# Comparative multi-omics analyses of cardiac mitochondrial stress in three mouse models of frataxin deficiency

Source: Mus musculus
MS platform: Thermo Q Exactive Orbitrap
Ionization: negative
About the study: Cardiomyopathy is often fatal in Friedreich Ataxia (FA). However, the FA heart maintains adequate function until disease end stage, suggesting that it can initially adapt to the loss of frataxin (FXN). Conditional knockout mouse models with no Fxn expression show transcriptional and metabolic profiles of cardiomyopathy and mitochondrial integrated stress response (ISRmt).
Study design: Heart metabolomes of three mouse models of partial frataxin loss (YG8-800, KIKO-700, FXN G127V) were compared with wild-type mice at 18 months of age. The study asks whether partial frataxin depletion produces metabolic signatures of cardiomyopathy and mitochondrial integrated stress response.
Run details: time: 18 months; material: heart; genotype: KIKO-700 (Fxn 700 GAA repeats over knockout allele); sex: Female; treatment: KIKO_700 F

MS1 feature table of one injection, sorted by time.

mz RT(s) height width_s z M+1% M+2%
128.040 203 2.5e4 33 - - -
119.038 203 1.7e4 94 - - -
160.897 204 1.5e4 16 - - -
234.098 206 8.2e4 30 - - -
116.907 206 3.3e4 21 - - -
127.034 206 1.8e4 175 - - -
119.025 206 1.6e4 37 - - -
162.894 206 1.5e4 16 - - -
163.061 206 1.5e4 98 - - -
109.008 207 4.1e4 140 - - -
128.040 207 2.3e4 60 - - -
177.048 207 1.8e4 8 - - -
151.021 207 1.5e4 53 - - -
149.988 208 6.5e4 16 - - -
138.031 208 4.6e4 128 - - -
336.037 209 7.8e4 37 - - -
106.981 209 1.4e4 43 - - -
149.988 211 8.2e4 24 - - -
109.001 211 4.2e4 30 - - -
151.008 211 1.7e4 33 - - -
193.050 211 1.6e4 50 - - -
131.054 211 1.3e4 89 - - -
427.053 211 1.2e4 49 - - -
118.904 212 3.1e4 20 - - -
302.107 212 1.5e4 21 - - -
242.086 213 1.8e4 25 - - -
219.175 213 1.3e4 19 - - -
176.093 215 1.9e4 24 - - -
145.999 215 1.4e4 137 - - -
246.057 215 1.2e4 79 - - -
149.947 216 2.3e4 34 - - -
177.048 216 1.5e4 24 - - -
150.004 217 1.6e4 33 - - -
279.056 219 3.9e4 29 - - -
208.065 219 3.3e4 24 - - -
177.032 219 2.4e4 26 - - -
198.892 219 1.4e4 18 - - -
119.031 219 1.3e4 11 - - -
301.104 220 1.2e5 26 - - -
92.928 220 5.6e4 173 - - -
112.023 220 2.1e4 9 - - -
174.023 220 1.8e4 24 - - -
304.078 221 6.0e4 29 - - -
159.041 221 1.5e4 128 - - -
241.083 223 1.5e5 28 - - -
277.059 223 1.4e5 28 1 11 -
138.028 224 2.2e4 34 - - -
109.000 227 4.0e4 42 - - -
98.949 227 3.9e4 13 - - -
119.976 227 1.9e4 50 - - -
100.946 227 1.8e4 9 - - -
143.054 227 1.7e4 169 - - -
102.028 227 1.5e4 94 - - -
112.023 228 2.2e4 8 - - -
157.033 228 1.6e4 160 - - -
149.989 229 6.7e4 21 - - -
253.017 229 3.0e4 20 - - -
211.072 231 3.3e4 27 - - -
303.037 231 1.7e4 85 - - -
183.066 231 1.4e4 24 - - -
188.986 232 1.0e5 17 - - -
121.041 232 5.6e4 12 - - -
108.974 232 1.8e4 104 - - -
202.014 232 1.7e4 69 - - -
152.883 232 1.3e4 57 - - -
136.051 232 1.2e4 72 - - -
154.025 233 4.4e4 40 - - -
112.048 235 2.1e4 128 - - -
185.154 236 1.9e4 81 - - -
191.010 236 1.4e4 137 - - -
166.062 236 1.4e4 69 - - -
269.248 236 1.3e4 13 - - -
121.944 237 8.9e4 169 - - -
112.023 237 2.1e4 8 - - -
173.118 237 1.6e4 98 - - -
205.071 237 1.3e4 15 - - -
213.067 237 1.3e4 30 - - -
128.039 239 2.0e4 23 - - -
177.905 239 1.7e4 98 - - -
209.949 239 1.4e4 59 - - -
204.000 239 1.4e4 7 - - -
141.011 239 1.3e4 15 - - -
253.093 239 1.3e4 24 - - -
248.079 241 3.4e4 24 - - -
119.025 241 1.6e4 28 - - -
308.100 243 2.7e4 24 - - -
217.035 243 1.5e4 74 - - -
206.082 243 1.5e4 43 - - -
129.030 244 1.0e5 24 - - -
177.048 244 1.8e4 15 - - -
125.044 244 1.5e4 45 - - -
116.043 244 1.3e4 21 - - -
202.108 245 4.4e4 33 - - -
236.093 245 2.6e4 35 - - -
107.956 245 1.3e4 28 - - -
195.030 245 1.3e4 65 - - -
121.041 247 4.3e4 69 - - -
213.044 248 1.9e4 17 - - -
154.025 249 4.2e4 33 - - -
146.013 249 1.8e4 63 - - -
